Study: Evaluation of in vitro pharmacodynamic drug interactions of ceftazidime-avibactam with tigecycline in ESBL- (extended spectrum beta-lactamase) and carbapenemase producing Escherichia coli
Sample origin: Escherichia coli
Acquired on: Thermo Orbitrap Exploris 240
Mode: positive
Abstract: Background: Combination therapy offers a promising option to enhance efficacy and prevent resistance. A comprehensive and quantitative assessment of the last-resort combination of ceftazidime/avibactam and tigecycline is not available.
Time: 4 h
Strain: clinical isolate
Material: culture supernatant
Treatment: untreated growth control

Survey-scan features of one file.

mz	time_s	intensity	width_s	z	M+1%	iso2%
393.1800	532	2.5e6	7	1	15	-
245.1857	532	1.7e6	34	-	-	-
197.0894	532	1.5e6	8	1	10	-
431.2494	532	6.4e5	10	1	23	-
228.1703	532	6.0e5	113	-	-	-
120.0806	532	1.7e6	19	-	-	-
285.1666	532	1.5e6	7	-	-	-
133.1050	532	1.0e6	33	-	-	-
263.1386	532	9.5e5	148	-	-	-
245.1374	532	8.2e5	7	-	-	-
233.1493	532	6.5e5	33	-	-	-
157.0605	532	5.4e5	8	-	-	-
205.1180	533	4.1e6	11	1	11	-
367.2164	533	1.9e6	12	-	-	-
339.1659	533	1.4e6	17	1	22	-
272.1601	533	1.2e6	8	1	14	-
426.2454	533	7.1e5	18	-	-	-
558.2871	533	6.4e5	14	-	-	-
281.1127	534	7.8e5	8	-	-	-
541.3449	534	6.6e5	9	-	-	-
651.3561	534	6.1e5	15	-	-	-
289.1865	535	9.9e5	12	-	-	-
317.1815	535	9.8e5	9	-	-	-
511.2502	535	5.5e5	11	-	-	-
329.1814	535	5.4e5	9	-	-	-
521.2808	536	4.2e6	5	1	27	-
253.1179	536	3.7e6	14	-	-	-
543.2627	536	2.0e6	5	1	17	-
148.0602	536	1.0e6	7	-	-	-
299.0999	536	9.8e5	6	-	-	-
94.0619	536	8.6e5	7	-	-	-
592.3177	536	8.0e5	4	-	-	-
262.1410	536	7.6e5	13	-	-	-
115.0864	536	7.4e5	116	-	-	-
565.2445	536	5.1e5	5	-	-	-
559.3801	537	2.9e6	9	1	28	-
332.1811	537	2.5e6	6	-	-	-
122.0616	537	2.0e6	4	-	-	-
354.1630	537	1.2e6	6	1	16	-
359.2501	537	6.7e5	6	-	-	-
227.0999	537	6.6e5	10	-	-	-
305.1078	537	5.3e5	14	-	-	-
251.1405	538	4.5e6	13	1	12	-
488.2859	538	3.0e6	14	1	30	-
123.0867	538	2.2e6	6	-	-	-
176.0914	538	1.7e6	6	-	-	-
359.2794	538	7.4e5	5	-	-	-
122.0989	539	4.0e6	5	-	-	-
334.1392	539	1.4e6	8	-	-	-
261.0900	539	1.1e6	6	-	-	-
519.2288	539	9.4e5	6	-	-	-
254.1212	539	6.3e5	12	-	-	-
581.3619	539	6.0e5	7	-	-	-
84.0793	539	5.5e5	12	-	-	-
228.4163	540	1.3e6	10	-	-	-
296.0659	540	8.6e5	8	-	-	-
130.0860	540	7.8e5	35	-	-	-
225.1265	540	5.5e5	7	-	-	-
123.0778	541	6.5e6	6	-	-	-
122.0760	541	2.7e6	8	-	-	-
393.2490	541	1.2e6	20	-	-	-
228.4186	541	1.1e6	13	-	-	-
465.2066	541	9.5e5	11	-	-	-
410.1916	541	9.4e5	14	-	-	-
216.1420	541	6.2e5	52	-	-	-
403.2284	541	5.9e5	7	-	-	-
443.2242	542	1.9e6	8	-	-	-
373.2804	542	1.6e6	20	-	-	-
717.5213	542	1.3e6	7	-	-	-
250.1442	542	1.1e6	13	-	-	-
360.2617	542	8.5e5	15	-	-	-
302.1817	542	7.9e5	8	-	-	-
539.2816	542	7.3e5	15	-	-	-
341.1219	542	7.0e5	9	-	-	-
338.1512	542	5.3e5	13	-	-	-
489.2546	543	4.1e6	12	1	30	-
74.0599	543	1.6e6	17	-	-	-
511.2367	543	1.4e6	10	-	-	-
87.0439	543	1.3e6	10	-	-	-
291.0972	543	9.8e5	7	-	-	-
144.0629	543	9.1e5	7	-	-	-
641.3831	543	7.4e5	4	-	-	-
105.0674	543	7.3e5	7	-	-	-
663.3648	543	7.3e5	6	-	-	-
397.2206	543	7.1e5	6	-	-	-
69.0333	543	5.4e5	8	-	-	-
407.2364	543	5.4e5	6	-	-	-
442.2290	544	8.6e5	9	-	-	-
122.0852	544	4.6e6	9	-	-	-
575.3023	544	1.4e6	7	1	22	-
336.1912	544	1.2e6	9	-	-	-
436.2395	544	8.0e5	8	-	-	-
344.1811	545	6.0e6	6	-	-	-
129.0655	545	4.2e6	9	-	-	-
337.1477	545	4.1e6	6	-	-	-
122.0876	545	1.8e6	11	-	-	-
287.1032	545	1.2e6	12	-	-	-
122.0458	545	1.1e6	5	-	-	-
421.2551	545	1.1e6	9	1	42	-
122.0862	546	3.0e6	6	-	-	-
308.1237	546	2.4e6	8	1	22	-
384.1736	546	1.3e6	16	-	-	-
244.1289	546	1.3e6	13	-	-	-
363.1951	546	1.2e6	12	-	-	-
505.2318	546	9.0e5	22	-	-	-
104.0729	546	7.7e5	7	-	-	-
712.3602	546	7.7e5	5	-	-	-
531.2763	546	7.6e5	5	-	-	-
148.0773	546	7.2e5	26	-	-	-
218.1151	546	6.0e5	4	-	-	-
381.1738	546	5.1e5	13	-	-	-
122.1002	547	2.6e6	5	-	-	-
122.0629	547	2.4e6	5	-	-	-
124.0787	547	1.5e6	6	-	-	-
495.2167	547	6.6e5	8	-	-	-
473.2347	548	9.5e5	11	-	-	-
304.2994	548	9.5e5	113	-	-	-
596.3025	548	6.3e5	17	-	-	-
556.2715	548	5.8e5	10	-	-	-
301.1502	549	2.2e6	9	1	13	-
189.0868	549	5.5e5	11	-	-	-
72.0806	550	4.3e6	4	-	-	-
424.2073	550	2.7e6	6	1	21	-
359.1920	550	1.3e6	13	1	20	-
134.0809	551	2.3e6	7	-	-	-
217.1291	551	2.1e6	10	-	-	-
283.1395	551	1.5e6	8	-	-	-
98.0599	551	5.6e5	9	-	-	-
261.1332	551	5.2e5	7	-	-	-
521.2808	553	5.3e6	5	1	22	-
368.2287	553	2.2e6	9	1	15	-
622.3282	553	1.1e6	5	1	26	-
148.0602	553	1.1e6	7	-	-	-
414.1978	553	1.0e6	10	-	-	-
543.2632	553	9.4e5	6	-	-	-
262.1413	553	8.9e5	6	-	-	-
306.1655	553	8.9e5	9	-	-	-
605.3131	553	6.5e5	5	-	-	-
428.2135	553	5.7e5	11	-	-	-
345.1764	554	2.2e6	12	1	17	-
86.0599	554	1.1e6	19	-	-	-
367.1584	554	7.1e5	20	-	-	-
122.0631	554	6.7e5	5	-	-	-
159.0762	554	6.3e5	7	-	-	-
176.1027	555	4.5e6	11	1	8	-
475.2392	555	4.0e6	10	1	19	-
283.1285	556	5.6e6	5	-	-	-
357.1764	556	5.4e6	7	1	21	-
322.1427	556	2.4e6	8	1	13	-
474.2553	556	6.3e5	9	-	-	-
581.2554	556	5.6e5	8	-	-	-
150.0581	556	4.4e6	16	-	-	-
589.3657	556	2.9e6	10	1	28	6
334.1393	556	2.0e6	7	1	18	-
271.1510	556	7.7e5	7	-	-	-
502.3340	557	5.4e6	10	1	22	4
239.1024	557	1.2e6	7	-	-	-
345.1876	557	1.2e6	7	1	10	23
403.1754	558	2.9e6	6	1	16	-
398.2393	558	9.4e5	17	-	-	-
455.2244	558	9.2e5	8	1	22	-
287.1169	558	6.9e5	10	-	-	-
809.4132	558	5.7e5	7	1	29	-
320.1811	558	5.3e5	12	-	-	-
383.2033	559	1.1e6	10	1	20	-
460.3124	560	1.7e6	11	1	25	-
388.1951	560	5.3e5	9	-	-	-
332.1812	561	2.2e6	6	1	21	-
146.0809	561	5.9e5	15	-	-	-
182.0922	562	5.2e6	12	1	8	-
388.1509	562	2.4e6	7	1	17	6
318.1655	562	1.5e6	15	1	15	-
724.3725	562	9.9e5	9	1	34	-
581.2953	562	8.0e5	6	1	41	-
685.3504	562	5.7e5	11	1	34	-
257.1606	562	5.4e5	7	-	-	-
199.1075	563	2.0e6	8	-	-	-
444.3176	563	1.7e6	10	1	27	-
487.2504	563	1.2e6	9	1	23	-
289.0903	563	9.5e5	11	-	-	-
122.0839	564	9.5e5	8	-	-	-
249.0980	565	1.5e6	10	1	13	-
482.2350	565	5.9e5	8	-	-	-
421.1746	565	5.9e5	12	-	-	-
386.2030	566	1.7e6	10	1	21	-
408.1849	566	5.6e5	7	-	-	-
393.2492	567	3.4e6	12	1	21	-
265.1292	567	2.5e6	10	1	14	-
303.1447	567	9.7e5	11	-	-	-
287.1477	567	8.6e5	7	-	-	-
90.0548	568	6.3e6	6	-	-	-
456.3175	569	9.5e5	13	1	24	-
467.2605	569	8.2e5	8	1	19	-
325.1502	569	7.5e5	18	1	19	-
279.1447	569	5.4e6	10	1	15	-
304.1498	569	1.6e6	8	1	13	-
198.1234	569	7.8e5	14	-	-	-
811.3926	569	6.3e5	10	1	39	-
345.1764	570	2.8e6	8	1	18	-
120.0653	570	1.8e6	108	-	-	-
